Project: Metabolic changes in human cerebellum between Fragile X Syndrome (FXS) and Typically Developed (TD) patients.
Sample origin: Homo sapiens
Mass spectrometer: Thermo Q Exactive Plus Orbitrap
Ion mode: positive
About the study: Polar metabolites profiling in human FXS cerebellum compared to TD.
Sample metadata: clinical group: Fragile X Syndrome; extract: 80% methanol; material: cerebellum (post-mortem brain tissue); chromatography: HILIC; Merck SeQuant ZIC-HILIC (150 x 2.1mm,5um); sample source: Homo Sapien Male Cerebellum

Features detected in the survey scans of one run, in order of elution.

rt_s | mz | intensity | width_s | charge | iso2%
76 | 117.960 | 2.4e4 | 38 | - | -
76 | 433.254 | 2.2e4 | 38 | - | -
76 | 164.136 | 1.8e4 | 26 | - | -
78 | 124.087 | 5.9e4 | 23 | - | -
78 | 212.106 | 5.0e4 | 37 | - | -
78 | 113.112 | 3.7e4 | 16 | - | -
78 | 133.064 | 2.6e4 | 20 | - | -
78 | 216.123 | 2.5e4 | 37 | - | -
78 | 796.737 | 2.5e4 | 25 | - | -
79 | 212.081 | 2.1e4 | 20 | - | -
79 | 170.154 | 1.8e4 | 13 | - | -
81 | 237.196 | 1.1e5 | 60 | - | -
81 | 129.066 | 3.0e4 | 38 | - | -
81 | 229.236 | 2.3e4 | 15 | - | -
81 | 120.066 | 2.2e4 | 12 | - | -
81 | 167.107 | 2.1e4 | 18 | - | -
81 | 199.011 | 1.8e4 | 61 | - | -
81 | 142.159 | 1.7e4 | 9 | - | -
82 | 444.332 | 2.4e4 | 31 | - | -
82 | 124.076 | 2.2e4 | 44 | - | -
82 | 144.102 | 2.1e4 | 42 | - | -
82 | 155.107 | 2.1e4 | 9 | - | -
82 | 256.263 | 2.1e4 | 37 | - | -
82 | 296.045 | 1.8e4 | 15 | - | -
82 | 380.223 | 1.6e4 | 9 | - | -
84 | 155.047 | 2.5e4 | 40 | - | -
84 | 150.027 | 2.5e4 | 31 | - | -
84 | 160.984 | 2.3e4 | 41 | - | -
84 | 219.174 | 1.9e4 | 51 | - | -
84 | 138.066 | 1.6e4 | 9 | - | -
85 | 145.986 | 4.3e4 | 37 | - | -
85 | 113.103 | 3.9e4 | 59 | - | -
85 | 134.081 | 2.9e4 | 35 | - | -
85 | 134.063 | 2.5e4 | 42 | - | -
85 | 152.071 | 2.4e4 | 34 | - | -
85 | 122.077 | 2.3e4 | 19 | - | -
85 | 758.220 | 2.2e4 | 47 | - | -
85 | 131.082 | 1.8e4 | 9 | - | -
85 | 238.199 | 1.7e4 | 23 | - | -
85 | 107.049 | 1.7e4 | 26 | - | -
87 | 667.642 | 1.9e4 | 10 | - | -
87 | 422.384 | 1.8e4 | 35 | - | -
87 | 197.154 | 1.8e4 | 13 | - | -
87 | 290.269 | 1.7e4 | 19 | - | -
87 | 133.101 | 1.6e4 | 20 | - | -
88 | 230.175 | 2.5e4 | 31 | - | -
90 | 88.080 | 2.6e4 | 18 | - | -
90 | 174.149 | 2.1e4 | 20 | - | -
90 | 384.221 | 1.7e4 | 25 | - | -
90 | 116.144 | 1.6e4 | 10 | - | -
91 | 170.129 | 1.8e4 | 7 | - | -
91 | 211.200 | 1.8e4 | 28 | - | -
91 | 505.508 | 1.6e4 | 10 | - | -
93 | 577.469 | 2.1e4 | 26 | - | -
93 | 244.155 | 1.9e4 | 7 | - | -
93 | 100.051 | 1.8e4 | 50 | - | -
93 | 166.123 | 1.8e4 | 12 | - | -
94 | 212.105 | 4.7e4 | 18 | - | -
94 | 392.287 | 2.8e4 | 32 | - | -
94 | 234.185 | 2.3e4 | 32 | - | -
94 | 150.091 | 2.3e4 | 51 | - | -
94 | 158.992 | 1.6e4 | 16 | - | -
95 | 190.050 | 2.8e4 | 111 | - | -
95 | 533.540 | 2.8e4 | 26 | - | -
95 | 117.066 | 2.5e4 | 86 | - | -
95 | 97.040 | 2.4e4 | 41 | - | -
95 | 121.040 | 2.3e4 | 59 | - | -
95 | 87.056 | 2.0e4 | 28 | - | -
95 | 84.064 | 2.0e4 | 22 | - | -
95 | 120.066 | 2.0e4 | 16 | - | -
97 | 124.087 | 5.8e4 | 15 | - | -
97 | 199.217 | 5.4e4 | 34 | - | -
97 | 157.994 | 2.5e4 | 37 | - | -
97 | 639.611 | 2.5e4 | 66 | - | -
97 | 280.097 | 1.9e4 | 18 | - | -
98 | 522.597 | 2.3e4 | 16 | - | -
98 | 936.893 | 2.2e4 | 23 | - | -
98 | 174.112 | 2.0e4 | 9 | - | -
98 | 866.815 | 2.0e4 | 12 | - | -
98 | 168.102 | 1.9e4 | 19 | - | -
98 | 166.086 | 1.8e4 | 19 | - | -
98 | 371.162 | 1.8e4 | 23 | - | -
98 | 300.217 | 1.4e4 | 15 | - | -
100 | 112.018 | 2.6e4 | 26 | - | -
101 | 300.202 | 3.0e4 | 28 | - | -
101 | 103.087 | 2.8e4 | 37 | - | -
101 | 370.233 | 2.5e4 | 35 | - | -
101 | 296.045 | 2.1e4 | 7 | - | -
101 | 186.197 | 2.0e4 | 6 | - | -
101 | 167.107 | 2.0e4 | 7 | - | -
101 | 180.159 | 1.9e4 | 26 | - | -
101 | 669.621 | 1.8e4 | 15 | - | -
101 | 139.087 | 1.8e4 | 10 | - | -
103 | 909.865 | 2.6e4 | 40 | - | -
103 | 195.138 | 2.0e4 | 16 | - | -
103 | 83.050 | 1.7e4 | 9 | - | -
103 | 150.128 | 1.5e4 | 7 | - | -
104 | 265.104 | 2.6e4 | 37 | - | -
104 | 171.110 | 2.6e4 | 75 | - | -
104 | 229.236 | 2.1e4 | 10 | - | -
104 | 199.011 | 2.1e4 | 10 | - | -
104 | 114.055 | 2.0e4 | 12 | - | -
104 | 133.101 | 1.8e4 | 10 | - | -
104 | 118.069 | 1.8e4 | 29 | - | -
106 | 113.112 | 3.2e4 | 21 | - | -
106 | 134.118 | 2.8e4 | 54 | - | -
106 | 182.009 | 2.5e4 | 47 | - | -
106 | 150.007 | 2.3e4 | 34 | - | -
106 | 184.170 | 2.1e4 | 12 | - | -
106 | 122.086 | 2.0e4 | 22 | - | -
107 | 339.312 | 3.3e4 | 54 | - | -
107 | 300.195 | 2.1e4 | 12 | - | -
107 | 129.066 | 1.8e4 | 7 | - | -
109 | 430.279 | 2.8e4 | 10 | - | -
109 | 165.139 | 2.3e4 | 28 | - | -
109 | 112.100 | 2.1e4 | 22 | - | -
110 | 826.676 | 1.3e5 | 10 | 1 | -
110 | 906.634 | 7.3e4 | 10 | 1 | -
110 | 808.560 | 6.7e4 | 12 | - | -
110 | 532.355 | 6.3e4 | 10 | - | -
110 | 792.670 | 4.5e4 | 9 | 1 | -
110 | 88.079 | 3.6e4 | 10 | - | -
110 | 904.653 | 2.4e4 | 6 | - | -
110 | 137.046 | 2.1e4 | 22 | - | -
112 | 810.681 | 1.5e5 | 10 | 1 | 16
112 | 890.638 | 1.2e5 | 12 | 1 | -
112 | 808.665 | 9.7e4 | 12 | 1 | -
112 | 814.675 | 4.7e4 | 10 | - | -
112 | 876.558 | 4.6e4 | 9 | - | -
112 | 908.647 | 4.4e4 | 13 | - | -
112 | 625.518 | 4.4e4 | 13 | - | -
112 | 824.696 | 3.3e4 | 10 | - | -
112 | 212.082 | 3.3e4 | 37 | - | -
112 | 800.660 | 3.2e4 | 6 | - | -
112 | 822.681 | 2.8e4 | 6 | - | -
113 | 627.535 | 1.7e5 | 9 | 1 | -
113 | 904.590 | 1.6e5 | 10 | 1 | -
113 | 850.250 | 1.5e5 | 9 | 1 | 57
113 | 762.528 | 9.2e4 | 9 | 1 | -
113 | 816.574 | 9.1e4 | 10 | 1 | -
113 | 577.519 | 8.7e4 | 10 | 1 | -
113 | 728.603 | 7.4e4 | 13 | 1 | -
113 | 812.542 | 7.4e4 | 12 | 1 | -
113 | 828.691 | 7.1e4 | 15 | - | -
113 | 605.550 | 6.5e4 | 10 | - | -
113 | 814.558 | 5.4e4 | 10 | - | -
113 | 599.503 | 5.2e4 | 7 | - | -
113 | 932.620 | 5.1e4 | 6 | - | -
113 | 403.299 | 5.1e4 | 21 | - | -
113 | 772.549 | 5.0e4 | 9 | - | -
113 | 902.574 | 4.6e4 | 7 | - | -
113 | 582.207 | 4.2e4 | 6 | - | -
113 | 736.542 | 4.1e4 | 9 | - | -
113 | 87.839 | 4.0e4 | 10 | - | -
113 | 350.207 | 3.8e4 | 7 | - | -
113 | 355.070 | 3.7e4 | 7 | - | -
113 | 887.563 | 3.5e4 | 9 | - | -
113 | 894.632 | 3.0e4 | 7 | - | -
113 | 364.342 | 3.0e4 | 28 | - | -
113 | 746.531 | 2.9e4 | 7 | - | -
113 | 810.525 | 2.8e4 | 10 | - | -
113 | 119.126 | 2.2e4 | 31 | - | -
115 | 480.157 | 1.2e5 | 9 | 1 | -
115 | 445.120 | 1.1e5 | 12 | 1 | 28
115 | 925.270 | 7.7e4 | 10 | 1 | 52
115 | 924.270 | 7.6e4 | 9 | - | -
115 | 840.572 | 5.5e4 | 12 | 1 | -
115 | 78.723 | 3.8e4 | 10 | - | -
115 | 431.330 | 3.7e4 | 28 | - | -
115 | 782.649 | 2.5e4 | 7 | - | -
116 | 297.082 | 1.3e5 | 10 | - | -
116 | 149.045 | 7.5e4 | 7 | - | -
116 | 536.165 | 6.3e4 | 12 | - | -
116 | 190.071 | 6.0e4 | 9 | - | -
116 | 508.189 | 5.5e4 | 6 | - | -
116 | 434.169 | 4.4e4 | 6 | - | -
116 | 611.185 | 3.7e4 | 13 | - | -
116 | 796.665 | 3.3e4 | 15 | - | -
116 | 846.477 | 3.3e4 | 9 | - | -
116 | 537.149 | 3.0e4 | 9 | - | -
117 | 389.112 | 1.7e5 | 9 | 1 | -
117 | 293.191 | 1.5e5 | 10 | - | -
117 | 818.589 | 6.7e4 | 13 | 1 | -
117 | 430.244 | 6.3e4 | 10 | - | -
117 | 610.184 | 5.6e4 | 21 | - | -
117 | 684.203 | 5.1e4 | 21 | - | -
117 | 219.174 | 5.0e4 | 26 | - | -
117 | 829.694 | 3.9e4 | 15 | - | -
117 | 122.072 | 2.7e4 | 10 | - | -
117 | 826.537 | 2.4e4 | 7 | - | -
119 | 416.228 | 9.5e4 | 7 | - | -
119 | 647.458 | 5.8e4 | 16 | 1 | -
119 | 342.300 | 4.3e4 | 19 | - | -
119 | 297.242 | 3.5e4 | 23 | - | -
119 | 400.378 | 2.6e4 | 22 | - | -
119 | 490.375 | 2.2e4 | 6 | - | -
120 | 500.379 | 1.1e5 | 10 | - | -
120 | 88.077 | 9.0e4 | 6 | - | -
120 | 304.175 | 6.3e4 | 13 | - | -
120 | 338.342 | 5.2e4 | 9 | - | -
